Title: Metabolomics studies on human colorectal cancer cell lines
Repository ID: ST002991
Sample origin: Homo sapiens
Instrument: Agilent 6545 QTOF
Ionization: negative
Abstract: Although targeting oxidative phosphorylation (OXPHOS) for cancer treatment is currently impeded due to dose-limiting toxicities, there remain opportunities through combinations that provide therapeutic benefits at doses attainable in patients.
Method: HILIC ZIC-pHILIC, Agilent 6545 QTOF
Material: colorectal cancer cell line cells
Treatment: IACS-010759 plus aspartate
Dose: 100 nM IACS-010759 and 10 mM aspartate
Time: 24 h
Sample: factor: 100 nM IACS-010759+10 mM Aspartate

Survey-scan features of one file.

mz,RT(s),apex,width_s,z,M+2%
105.052,1086,2.1e3,21,-,-
229.011,1086,2.0e3,21,-,-
440.861,1087,4.6e3,44,-,-
417.092,1087,2.1e3,5,-,-
188.955,1089,6.1e3,106,-,-
480.975,1089,2.0e3,28,-,-
294.923,1089,5.7e3,57,-,-
234.926,1092,2.8e3,6,-,-
100.998,1093,1.9e3,22,-,-
61.004,1094,3.8e3,56,-,-
394.997,1095,2.5e3,66,-,-
156.960,1097,2.3e3,9,-,-
294.981,1098,1.9e3,15,-,-
292.911,1099,2.8e3,25,-,-
145.014,1099,4.1e3,22,-,-
560.897,1101,4.0e3,5,-,-
101.037,1101,2.9e3,18,-,-
259.921,1101,2.1e3,22,-,-
352.097,1102,2.8e3,16,-,-
145.029,1102,2.7e3,19,-,-
417.094,1102,2.4e3,20,-,-
101.025,1103,5.8e3,20,-,-
257.933,1103,1.9e3,6,-,-
257.927,1103,2.4e3,8,-,-
494.991,1103,2.0e3,15,-,-
306.096,1104,2.3e3,10,-,-
259.022,1105,3.3e3,24,-,-
239.158,1105,1.9e3,32,-,-
293.890,1105,1.9e3,59,-,-
234.923,1106,3.7e3,16,-,-
337.926,1106,3.3e3,32,-,-
238.979,1107,3.9e3,22,-,-
234.943,1107,1.9e3,7,-,-
528.969,1108,1.9e3,21,-,-
549.950,1108,5.4e3,21,1,-
234.926,1108,3.8e3,11,-,-
426.020,1108,2.3e3,22,-,-
593.913,1109,2.5e3,20,-,-
134.046,1110,7.7e3,11,-,-
238.996,1110,2.1e3,5,-,-
571.931,1111,3.3e3,20,-,-
444.995,1112,2.1e3,17,-,-
169.007,1113,3.3e3,18,-,-
513.971,1113,1.9e3,18,-,-
168.990,1114,6.8e3,19,-,-
333.079,1115,4.7e3,20,-,-
400.890,1115,2.3e3,9,-,-
603.985,1115,1.9e3,12,-,-
257.924,1116,2.6e3,11,-,-
333.058,1117,8.5e3,20,-,-
560.898,1117,4.3e3,17,-,-
306.096,1118,2.1e3,10,-,-
238.982,1118,3.4e3,9,-,-
174.959,1120,3.7e3,7,-,-
163.025,1120,3.0e3,24,-,-
294.923,1122,3.8e3,11,-,-
72.994,1122,4.6e3,22,-,-
384.956,1122,2.4e3,18,-,-
281.002,1122,2.3e3,51,-,-
73.004,1122,2.3e3,22,-,-
155.011,1123,3.7e3,26,-,-
1054.011,1124,8.5e3,20,1,-
154.996,1124,7.7e3,23,-,-
237.005,1124,5.5e3,22,-,-
337.925,1124,3.0e3,12,-,-
314.964,1124,3.0e3,15,1,-
400.890,1124,2.9e3,5,-,-
275.021,1124,2.8e3,16,-,-
289.026,1124,1.9e3,10,-,-
135.033,1124,8.3e3,22,-,-
159.010,1124,2.4e3,20,-,-
117.008,1125,3.8e3,19,-,-
235.991,1126,3.0e3,22,-,-
116.020,1126,7.8e3,21,-,-
462.932,1126,2.5e3,20,1,-
217.991,1126,2.2e3,16,-,-
87.009,1127,6.7e3,20,-,-
87.021,1127,3.6e3,22,-,-
257.931,1127,2.0e3,11,-,-
163.040,1128,1.9e3,18,-,-
136.985,1130,2.7e3,26,-,-
156.960,1131,2.2e3,13,-,-
402.993,1133,3.0e3,20,-,-
403.017,1133,1.9e3,12,-,-
144.975,1135,2.5e3,22,-,-
281.002,1135,2.1e3,24,-,-
193.035,1135,3.2e3,26,-,-
234.922,1135,3.0e3,3,-,-
400.890,1135,2.3e3,18,-,-
587.028,1136,2.9e3,20,-,-
271.999,1137,2.1e3,18,-,-
566.048,1137,2.0e3,20,-,-
609.007,1137,1.9e3,16,-,-
231.004,1137,2.0e3,23,-,-
417.095,1138,2.8e3,9,-,-
337.926,1138,2.5e3,6,-,-
560.899,1139,4.1e3,7,-,-
257.926,1139,2.8e3,7,-,-
259.920,1139,2.5e3,30,-,-
156.959,1140,3.5e3,5,-,-
